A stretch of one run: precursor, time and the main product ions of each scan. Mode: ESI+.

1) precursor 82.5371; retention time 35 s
55.9367 37
56.9651 100
62.0228 16
65.9411 10
71.0280 40
72.9381 13
74.9747 10
77.0074 35
78.0059 31

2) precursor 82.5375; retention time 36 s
56.9648 30
58.9984 54
60.9939 14
71.0292 23
71.9511 21
77.0079 100
77.9959 15
78.9688 39
79.0185 15
80.0344 58

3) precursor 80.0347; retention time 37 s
46.9957 35
51.9408 27
56.9646 81
58.9703 12
58.9965 62
62.0237 20
68.9934 26
71.0341 100
76.9959 22
77.0093 31
77.0165 42

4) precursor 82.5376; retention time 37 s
54.9377 12
55.9353 26
56.9652 100
58.9326 10
58.9970 10
71.0287 21
77.0097 80
78.0101 23
79.0041 26
79.0179 18
80.0348 14

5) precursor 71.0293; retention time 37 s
50.2485 35
50.2576 21
54.4780 13
58.8962 13
58.9328 56
58.9978 100
59.0250 9
59.4840 11
59.6189 8
60.2143 8
60.2305 10
61.0028 16
62.9888 11
67.9958 9
68.5269 61
71.0293 83

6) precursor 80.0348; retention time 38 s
46.9927 18
54.9383 56
55.9352 46
56.9639 64
56.9958 32
58.9333 64
58.9983 38
75.9234 42
75.9347 18
76.9956 44
77.0084 100
80.0338 28

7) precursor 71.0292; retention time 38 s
49.9876 17
58.9336 22
58.9972 60
61.0705 37
67.9977 12
68.0019 10
68.5259 56
71.0292 100

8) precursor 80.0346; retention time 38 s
51.0204 37
56.9651 100
58.9995 40
71.0277 13
77.0091 50
80.0329 15

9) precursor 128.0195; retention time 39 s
55.9349 4
58.9334 3
75.9337 2
97.0088 5
100.0237 7
105.0042 11
106.0051 3
107.0073 2
111.9632 4
118.0353 39
119.0375 4
120.9569 4
120.9799 2
123.0152 100
124.0141 8
124.0214 5
125.0125 8
128.0206 3

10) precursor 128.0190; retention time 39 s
55.9343 4
86.9917 4
97.0094 7
100.0253 5
105.0039 16
107.0048 3
111.9582 8
116.9653 2
118.0342 32
118.8957 3
119.0367 6
120.0318 3
120.9793 2
123.0132 100
124.0141 13
125.0134 11
126.0194 2
128.0206 6

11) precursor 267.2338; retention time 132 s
45.0358 7
85.0285 100
86.0317 6
93.0686 6
95.0846 12
97.0700 6
108.1029 7
112.1149 7
113.0580 11
113.0663 6
114.0603 6
149.9524 9
191.1791 9
204.9474 9
221.9068 11
224.9341 8
225.2202 8
267.2322 23

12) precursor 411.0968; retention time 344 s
72.9337 9
105.0337 12
133.0565 10
136.9507 9
155.0293 11
155.0386 25
182.9434 9
183.0280 100
183.0420 15
183.0508 8
201.0349 11
201.0451 11
215.0518 93
217.0065 8
219.0283 36
227.0128 10
354.1037 17
395.1088 8

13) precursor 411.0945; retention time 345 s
105.0272 11
160.1276 13
165.0195 27
183.0266 86
184.0307 26
214.0061 13
215.0521 100
219.0306 100
220.0401 11
238.0379 11
239.9780 13
241.9804 25
260.0576 16
266.9119 13
296.8881 22
298.9879 12
394.9078 12
411.0903 18

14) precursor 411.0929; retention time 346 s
97.9899 8
183.0263 70
184.0294 16
213.1599 9
215.0513 100
216.0607 15
216.9928 9
219.0276 50
220.0307 8
220.0423 8
220.0817 8
250.9680 8
265.0069 9
265.0411 9
319.1245 7
342.9149 13
371.2029 8
411.0950 18

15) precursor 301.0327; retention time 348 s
77.0382 13
89.0578 12
97.9910 11
133.0829 14
134.0144 17
139.0413 22
143.0894 12
187.1480 15
191.9967 12
205.0134 15
216.1213 25
219.9418 17
220.9099 14
221.1339 14
244.9613 15
272.9594 20
284.1629 12
301.0284 100

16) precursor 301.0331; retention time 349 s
57.0699 17
83.0600 26
123.9689 17
139.0357 19
145.0550 29
155.0470 23
168.9830 24
195.0137 18
202.1105 31
206.9670 18
215.1579 20
218.9960 20
226.8941 20
279.0477 17
279.0626 16
282.9872 21
284.9344 20
301.0295 100

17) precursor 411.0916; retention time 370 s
159.1195 11
183.0272 77
201.0258 11
201.0350 18
203.0851 9
215.0231 19
215.0522 100
215.0870 10
216.0560 18
216.0686 17
219.0280 65
220.0301 25
243.2172 13
248.9808 12
303.1344 9
342.9740 9
349.8660 16
356.9634 15

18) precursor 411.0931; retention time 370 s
109.1009 7
121.1574 9
141.0437 8
183.0028 14
183.0269 100
185.0299 7
215.0524 79
216.0551 9
219.0247 61
220.0296 11
243.2101 7
267.9845 7
275.1197 12
302.2788 9
312.0242 11
339.0943 8
387.0915 11
411.0964 19

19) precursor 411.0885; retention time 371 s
143.0836 7
155.0333 10
165.0208 12
174.9912 8
183.0276 100
215.0540 70
215.0585 76
216.0642 30
219.0137 11
219.0269 80
219.1816 8
220.0310 9
245.0178 9
258.1416 10
323.0059 9
370.4386 8
386.0361 10
411.0862 11

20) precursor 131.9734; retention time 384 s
56.9660 12
59.0740 14
69.9822 12
78.9988 10
80.9969 10
86.0983 16
88.0769 16
90.9029 16
97.0076 100
108.9155 17
114.1176 14
116.9822 13
120.0239 13
122.0164 10
126.9242 26
126.9707 10
126.9939 12
129.1053 11

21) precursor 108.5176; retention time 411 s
55.0434 6
55.9308 11
55.9405 5
57.9343 9
72.9379 26
80.0485 6
81.9358 7
84.0166 6
86.0068 8
87.0040 100
89.0430 5
89.9389 10
90.9470 47
92.9467 8
96.0101 21
97.0081 9
98.1050 14
99.9469 38

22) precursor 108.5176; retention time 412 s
55.9350 28
56.0320 9
72.9370 35
77.9967 11
82.0647 9
84.0029 10
86.0059 20
87.0054 100
87.1144 9
87.9745 9
90.9410 18
90.9471 34
92.9493 16
96.0097 38
97.0102 17
97.9911 12
99.0125 9
99.9492 12

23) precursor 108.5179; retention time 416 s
55.9332 25
57.9350 23
72.9385 9
78.9153 11
85.9897 9
87.0039 100
88.0033 14
90.9475 36
91.0721 11
92.9000 13
95.9987 19
96.0101 56
97.0124 44
97.9496 10
99.9480 8
105.0144 16
106.0142 17
106.9601 8

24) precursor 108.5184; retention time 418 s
55.9346 21
56.9639 10
71.9295 4
72.9367 14
72.9404 17
82.0731 4
87.0040 100
90.9020 4
90.9475 28
95.0108 7
96.0091 22
97.0106 21
97.0278 7
99.9483 4
106.0162 13
106.0357 5
106.9635 11

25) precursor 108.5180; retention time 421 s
46.0761 4
55.9334 13
63.9409 5
65.0397 4
72.9394 12
75.9440 8
81.9353 7
82.0658 6
86.0061 12
87.0036 100
88.0032 6
89.9385 4
90.9483 34
96.0097 28
97.0100 11
99.9444 18
106.0149 5
106.9615 6

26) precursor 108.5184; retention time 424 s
55.9341 11
68.9519 6
68.9977 7
72.9364 22
82.0639 5
86.9135 13
87.0046 100
90.9480 51
95.9715 6
96.0100 58
97.0100 9
97.9904 6
99.0087 8
99.9476 32
101.9492 12

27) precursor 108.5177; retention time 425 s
54.9372 6
55.9336 12
71.9304 8
72.9368 9
84.0156 5
87.0036 100
90.9471 20
93.0191 11
94.0147 5
95.0096 4
95.8916 5
96.0094 24
97.0088 15
99.9494 8
103.0194 5
106.0130 5
106.9618 6

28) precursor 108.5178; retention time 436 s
56.9653 10
72.9364 22
87.0035 100
87.0419 6
88.0024 6
88.0107 9
88.9542 8
89.9492 9
90.8998 7
90.9473 49
96.0092 98
96.9828 6
97.0061 34
99.9474 13
100.0123 7
101.9501 10
105.8990 9
106.0148 22

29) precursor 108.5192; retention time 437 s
55.9347 12
56.9643 15
57.9345 11
66.0443 12
72.9372 28
77.9984 7
86.0057 16
87.0036 100
87.0566 8
90.9454 19
90.9552 15
96.0092 38
96.9974 29
97.0108 28
99.9472 30
105.9378 9
106.0147 11

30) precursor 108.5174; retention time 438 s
55.9346 14
71.0670 16
72.9375 38
77.9962 21
81.9376 22
85.0621 12
86.0071 18
86.9388 9
87.0039 100
90.9486 45
93.0573 14
96.0102 89
97.0008 9
97.0094 35
97.9355 20
99.9482 45
105.0433 17
106.9622 23

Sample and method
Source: Dictyotales
Acquired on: UHPLC-ESI-MS qTof
Preparation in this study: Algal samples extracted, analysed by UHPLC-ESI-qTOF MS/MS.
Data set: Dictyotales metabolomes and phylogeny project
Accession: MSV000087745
